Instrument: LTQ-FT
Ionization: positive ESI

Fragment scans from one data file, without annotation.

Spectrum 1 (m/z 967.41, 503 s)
strong (>30%): 967.42

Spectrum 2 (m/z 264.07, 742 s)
strong (>30%): 246.04
medium (5-30%): 220.13 227.93 199.96 209.91
weak (<5%): 110.00 173.93 218.05

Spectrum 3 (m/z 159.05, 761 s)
strong (>30%): 115.95
medium (5-30%): 60.83
weak (<5%): 131.01

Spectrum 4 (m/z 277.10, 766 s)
strong (>30%): 148.01
medium (5-30%): 129.92 260.14
weak (<5%): 101.95 259.09 83.96

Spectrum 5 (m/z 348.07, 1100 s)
strong (>30%): 135.93
medium (5-30%): 119.00 200.99
weak (<5%): 147.95 130.03 172.99 329.99

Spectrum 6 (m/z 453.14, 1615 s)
strong (>30%): 291.07
medium (5-30%): 301.05 417.07 138.92 283.14 273.07 435.07
weak (<5%): 315.15 357.10 165.04 150.95 333.05 277.15 265.09 399.15

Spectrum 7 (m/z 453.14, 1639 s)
strong (>30%): 291.04
medium (5-30%): 301.10 283.07 138.88 417.00 435.14 272.96
weak (<5%): 315.14 164.97 333.14 357.11 265.13 150.98 205.01

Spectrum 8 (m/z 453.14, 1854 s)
strong (>30%): 291.14
medium (5-30%): 301.12 417.03 138.90 435.12 283.12
weak (<5%): 273.03 333.08 315.00 165.05 151.03 357.14 399.24 277.03 265.10 313.03 181.07

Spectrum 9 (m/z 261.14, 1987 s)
strong (>30%): 132.04
medium (5-30%): 244.14 85.97 198.00
weak (<5%): 243.09 215.13

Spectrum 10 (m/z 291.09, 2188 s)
strong (>30%): 123.01 138.93 165.03
medium (5-30%): 150.95 273.08 146.97
weak (<5%): 168.97

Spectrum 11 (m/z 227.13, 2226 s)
strong (>30%): 209.03 191.01
medium (5-30%): 84.88 167.08
weak (<5%): 162.98 145.06 149.03 142.95 131.03 206.13

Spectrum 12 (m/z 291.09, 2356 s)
strong (>30%): 122.93 138.91 164.97
medium (5-30%): 151.00 272.97 147.00
weak (<5%): 169.05 136.98

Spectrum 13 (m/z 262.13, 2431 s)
strong (>30%): 244.08 131.96 215.96
medium (5-30%): 85.96

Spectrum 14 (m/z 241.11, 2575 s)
strong (>30%): 223.01
weak (<5%): 177.07 205.18 181.08 179.04 137.04

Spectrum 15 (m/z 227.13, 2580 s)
strong (>30%): 209.04 191.05
medium (5-30%): 84.92
weak (<5%): 167.03 162.99 145.06 148.94 143.02

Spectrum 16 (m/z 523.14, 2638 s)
strong (>30%): 386.95
medium (5-30%): 369.10 275.07
weak (<5%): 351.10 487.03 181.01 505.07 246.96

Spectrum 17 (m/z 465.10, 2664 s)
strong (>30%): 303.07

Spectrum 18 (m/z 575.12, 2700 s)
strong (>30%): 423.14
medium (5-30%): 435.09 557.13 395.17 529.12
weak (<5%): 449.04 465.20 297.13 547.23 285.15 407.17 309.09

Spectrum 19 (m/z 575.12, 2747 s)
strong (>30%): 423.09
medium (5-30%): 435.10 395.10 557.19 529.18 449.19
weak (<5%): 297.10 407.12 465.24 547.13 285.14 309.06

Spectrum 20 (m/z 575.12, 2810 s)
strong (>30%): 423.05 407.15 435.21 547.12 395.19 557.14
medium (5-30%): 529.08 449.08 285.13 297.13 465.21 453.20 299.03
weak (<5%): 313.11 463.29 405.09 421.14 391.20 491.12 327.04 411.10 533.11 431.24 438.88 257.10

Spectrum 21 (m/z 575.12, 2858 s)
strong (>30%): 423.07 435.16
medium (5-30%): 557.05 395.09 547.08 407.20 449.16 529.15 465.21
weak (<5%): 297.13 285.02 431.15 313.14 299.14 309.15 405.14 491.01

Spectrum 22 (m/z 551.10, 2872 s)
strong (>30%): 303.04

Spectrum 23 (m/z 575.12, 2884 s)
strong (>30%): 423.04 435.06
medium (5-30%): 557.00 395.09 449.06 465.04 529.09
weak (<5%): 297.12 547.18 407.15 309.02 285.11 431.08 447.11 355.14

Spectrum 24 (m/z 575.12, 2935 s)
strong (>30%): 423.05 547.11 407.18 435.07 395.20
medium (5-30%): 449.04 557.06 529.10 285.12 465.20 297.09
weak (<5%): 313.05 405.21 299.08 411.16 421.08 431.22 463.17 257.08 450.21 453.13 309.17

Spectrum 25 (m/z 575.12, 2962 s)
strong (>30%): 423.05 407.19 547.16 395.08 435.17
medium (5-30%): 449.07 529.16 285.09 557.20 465.13 297.01 299.16
weak (<5%): 491.07 405.19 313.13 421.16 411.17 257.03 463.27 533.08 327.12 447.12 383.14 267.24 325.09

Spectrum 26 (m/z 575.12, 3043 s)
strong (>30%): 557.15 423.02
medium (5-30%): 435.05 547.14 405.22 395.19 449.08 407.22 297.07
weak (<5%): 465.24 558.14 529.15 285.10 309.19 286.09 447.20 299.24 406.29 421.11

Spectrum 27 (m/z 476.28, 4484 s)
strong (>30%): 335.24
weak (<5%): 458.18

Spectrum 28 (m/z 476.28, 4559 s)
strong (>30%): 458.20 335.37
medium (5-30%): 415.21 261.29
weak (<5%): 243.22 433.28 304.43 317.25

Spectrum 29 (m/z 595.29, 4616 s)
strong (>30%): 335.25
medium (5-30%): 577.27 559.23 317.28
weak (<5%): 243.23 261.14 576.62

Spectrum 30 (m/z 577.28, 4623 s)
strong (>30%): 335.25 559.20
medium (5-30%): 317.22 415.21 243.24 261.24
weak (<5%): 299.14 264.33 423.28 263.29 246.28 265.32 503.28 521.44 203.16 319.28 279.27 172.91 187.06 199.16 291.27 320.08 175.17 215.26 275.37
